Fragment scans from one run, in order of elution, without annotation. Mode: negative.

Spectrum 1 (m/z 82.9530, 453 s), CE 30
strong (>30%): 82.9531
weak (<5%): 66.9581

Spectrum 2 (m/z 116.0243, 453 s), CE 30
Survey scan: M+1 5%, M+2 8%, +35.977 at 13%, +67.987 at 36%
strong (>30%): 116.0244
medium (5-30%): 89.0135
weak (<5%): 65.0134

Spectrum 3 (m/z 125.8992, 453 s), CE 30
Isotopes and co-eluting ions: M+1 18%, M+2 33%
strong (>30%): 125.8989

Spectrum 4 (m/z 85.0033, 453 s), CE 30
strong (>30%): 85.0032
medium (5-30%): 57.9923 68.9552

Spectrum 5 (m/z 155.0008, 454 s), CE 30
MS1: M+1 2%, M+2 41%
strong (>30%): 59.0127

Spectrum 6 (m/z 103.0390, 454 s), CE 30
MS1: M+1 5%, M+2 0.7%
strong (>30%): 59.0127
medium (5-30%): 103.0390

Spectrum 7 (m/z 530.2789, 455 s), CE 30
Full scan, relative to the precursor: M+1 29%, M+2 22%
strong (>30%): 530.2794
medium (5-30%): 305.2480
weak (<5%): 114.1318 119.1368 226.8855 230.9924 237.9537 279.0122

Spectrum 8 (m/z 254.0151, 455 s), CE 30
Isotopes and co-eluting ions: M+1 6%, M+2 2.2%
strong (>30%): 61.9872

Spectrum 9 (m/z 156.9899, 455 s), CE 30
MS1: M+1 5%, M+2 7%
strong (>30%): 59.0127

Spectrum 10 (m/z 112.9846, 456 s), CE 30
strong (>30%): 68.9947
medium (5-30%): 112.9840

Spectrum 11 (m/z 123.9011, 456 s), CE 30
strong (>30%): 123.9010
weak (<5%): 124.0392

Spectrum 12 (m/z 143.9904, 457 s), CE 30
strong (>30%): 61.9872 74.0237
medium (5-30%): 57.9020 72.0161 113.9903 125.9902

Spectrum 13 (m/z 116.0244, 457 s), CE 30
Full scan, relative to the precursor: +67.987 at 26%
strong (>30%): 116.0244
medium (5-30%): 89.0134
weak (<5%): 65.0134

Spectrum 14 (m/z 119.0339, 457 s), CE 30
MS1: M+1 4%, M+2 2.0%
strong (>30%): 57.0719 61.9872 62.9554 79.9563 84.9478 94.0287 97.9794 116.0093 116.0301

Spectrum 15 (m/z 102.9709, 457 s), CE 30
strong (>30%): 59.0127

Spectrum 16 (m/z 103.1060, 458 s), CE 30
strong (>30%): 59.0127

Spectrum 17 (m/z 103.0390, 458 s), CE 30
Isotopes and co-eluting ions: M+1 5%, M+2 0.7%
strong (>30%): 59.0127
medium (5-30%): 103.0390

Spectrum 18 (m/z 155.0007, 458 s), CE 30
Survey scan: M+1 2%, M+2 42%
strong (>30%): 59.0128

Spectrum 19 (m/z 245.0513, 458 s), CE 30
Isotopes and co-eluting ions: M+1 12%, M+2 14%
strong (>30%): 103.0390 161.0116 187.0272
medium (5-30%): 61.9874 119.0009 146.9075 148.9055 160.9758 186.9918
weak (<5%): 59.0127 105.0432 185.0295

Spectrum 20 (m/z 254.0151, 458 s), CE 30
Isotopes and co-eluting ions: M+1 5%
strong (>30%): 61.9872

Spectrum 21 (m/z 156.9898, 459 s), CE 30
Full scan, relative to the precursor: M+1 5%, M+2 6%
strong (>30%): 59.0127

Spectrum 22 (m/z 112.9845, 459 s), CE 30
strong (>30%): 68.9946
medium (5-30%): 112.9841

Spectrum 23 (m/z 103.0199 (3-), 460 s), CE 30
strong (>30%): 59.0128

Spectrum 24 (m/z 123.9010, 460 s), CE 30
strong (>30%): 123.9010
weak (<5%): 123.9877 123.9935 124.0064 124.0394

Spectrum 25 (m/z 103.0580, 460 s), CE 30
strong (>30%): 59.0127

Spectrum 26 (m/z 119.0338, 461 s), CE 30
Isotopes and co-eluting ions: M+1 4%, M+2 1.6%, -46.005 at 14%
strong (>30%): 59.0127 80.1102 119.0339

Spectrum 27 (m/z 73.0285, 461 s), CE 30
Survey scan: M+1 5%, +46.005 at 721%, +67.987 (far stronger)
strong (>30%): 73.0284
weak (<5%): 55.0178

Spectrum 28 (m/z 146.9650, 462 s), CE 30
strong (>30%): 61.9872

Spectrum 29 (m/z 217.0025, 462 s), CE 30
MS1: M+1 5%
strong (>30%): 59.0127 174.9918 217.0026

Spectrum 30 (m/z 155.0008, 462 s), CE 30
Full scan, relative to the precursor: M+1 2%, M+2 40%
strong (>30%): 59.0128

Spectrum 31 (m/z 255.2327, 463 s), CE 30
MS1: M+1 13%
strong (>30%): 255.2327
weak (<5%): 61.9872

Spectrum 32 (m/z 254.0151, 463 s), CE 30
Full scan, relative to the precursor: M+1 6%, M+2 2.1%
strong (>30%): 61.9873

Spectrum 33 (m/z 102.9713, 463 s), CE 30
strong (>30%): 59.0128

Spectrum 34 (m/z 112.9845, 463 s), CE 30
strong (>30%): 68.9947
medium (5-30%): 112.9841

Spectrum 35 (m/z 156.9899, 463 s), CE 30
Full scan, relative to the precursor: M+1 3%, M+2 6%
strong (>30%): 59.0127

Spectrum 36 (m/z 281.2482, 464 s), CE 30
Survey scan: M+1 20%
strong (>30%): 281.2484
weak (<5%): 280.9437

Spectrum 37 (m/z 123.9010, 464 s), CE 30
strong (>30%): 123.9010
weak (<5%): 123.9879 124.0064 124.0393

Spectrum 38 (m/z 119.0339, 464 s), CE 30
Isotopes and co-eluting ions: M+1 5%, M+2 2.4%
strong (>30%): 59.0127 72.9919 119.0340
medium (5-30%): 61.9871 75.0076 80.8863 90.8725

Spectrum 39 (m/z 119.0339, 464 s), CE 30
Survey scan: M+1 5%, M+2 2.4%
strong (>30%): 61.9872 72.0686 79.9563 90.9003 94.0288

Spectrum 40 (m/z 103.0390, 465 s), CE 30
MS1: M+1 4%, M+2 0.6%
strong (>30%): 59.0127
medium (5-30%): 103.0390

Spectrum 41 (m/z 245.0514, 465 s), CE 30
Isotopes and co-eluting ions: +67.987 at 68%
strong (>30%): 89.0234 186.9917 205.0023
medium (5-30%): 184.9760
weak (<5%): 146.9074 174.9917 187.0272

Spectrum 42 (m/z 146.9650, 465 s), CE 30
strong (>30%): 61.9872

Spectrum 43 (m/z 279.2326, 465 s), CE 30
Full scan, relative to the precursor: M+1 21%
strong (>30%): 279.2327
weak (<5%): 278.9319

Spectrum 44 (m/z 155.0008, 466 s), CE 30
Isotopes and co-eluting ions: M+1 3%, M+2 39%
strong (>30%): 59.0128

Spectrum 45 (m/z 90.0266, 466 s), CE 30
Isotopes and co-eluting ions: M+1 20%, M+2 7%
strong (>30%): 90.0267
weak (<5%): 72.0160 88.0111

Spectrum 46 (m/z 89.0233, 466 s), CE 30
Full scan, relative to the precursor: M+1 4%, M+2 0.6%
strong (>30%): 89.0234
weak (<5%): 71.0128 71.0734 79.9983 87.0077

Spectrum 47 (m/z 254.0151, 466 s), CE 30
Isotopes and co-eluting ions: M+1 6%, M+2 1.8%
strong (>30%): 61.9872

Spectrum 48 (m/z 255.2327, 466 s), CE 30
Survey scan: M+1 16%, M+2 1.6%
strong (>30%): 255.2328
weak (<5%): 61.9872

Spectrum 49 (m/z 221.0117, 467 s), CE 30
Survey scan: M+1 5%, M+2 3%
strong (>30%): 221.0118
medium (5-30%): 148.9902
weak (<5%): 59.0127

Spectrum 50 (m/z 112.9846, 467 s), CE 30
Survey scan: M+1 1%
strong (>30%): 68.9946
medium (5-30%): 112.9846

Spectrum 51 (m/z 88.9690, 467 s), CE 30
strong (>30%): 71.0127 87.0077 88.9691

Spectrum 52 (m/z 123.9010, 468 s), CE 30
strong (>30%): 123.9011
weak (<5%): 123.9258 123.9877 123.9935 124.0065 124.0394

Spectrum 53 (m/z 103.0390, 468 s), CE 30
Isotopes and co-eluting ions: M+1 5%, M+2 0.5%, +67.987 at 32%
strong (>30%): 59.0128
medium (5-30%): 103.0391

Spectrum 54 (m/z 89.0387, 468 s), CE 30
strong (>30%): 71.0127 87.0078

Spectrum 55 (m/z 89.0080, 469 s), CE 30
strong (>30%): 71.0127 87.0077

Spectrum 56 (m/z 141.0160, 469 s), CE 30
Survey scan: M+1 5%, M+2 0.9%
strong (>30%): 59.0127
medium (5-30%): 141.0197

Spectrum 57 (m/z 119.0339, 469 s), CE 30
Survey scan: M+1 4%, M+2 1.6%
strong (>30%): 60.7614 61.9872 67.1266 79.9563 90.5253 94.0288
medium (5-30%): 51.7944

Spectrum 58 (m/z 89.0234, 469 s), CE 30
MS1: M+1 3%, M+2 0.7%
strong (>30%): 89.0234
weak (<5%): 62.0828 71.0128 74.9070 87.0077

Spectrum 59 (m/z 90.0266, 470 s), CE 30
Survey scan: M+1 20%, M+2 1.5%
strong (>30%): 90.0267
weak (<5%): 54.0158 72.0161 85.8842 88.0111

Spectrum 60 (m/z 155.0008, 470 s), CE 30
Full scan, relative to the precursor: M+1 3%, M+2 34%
strong (>30%): 59.0127

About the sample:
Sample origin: Mus musculus
MS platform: Thermo Q Exactive HF-X Orbitrap
Sample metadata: material: Liver; method: HILIC negative mode; extract: acetonitrile/methanol/water 4/4/2; treatment: fasting 18 h; genotype: hepatic Pptc7 knockout
Title: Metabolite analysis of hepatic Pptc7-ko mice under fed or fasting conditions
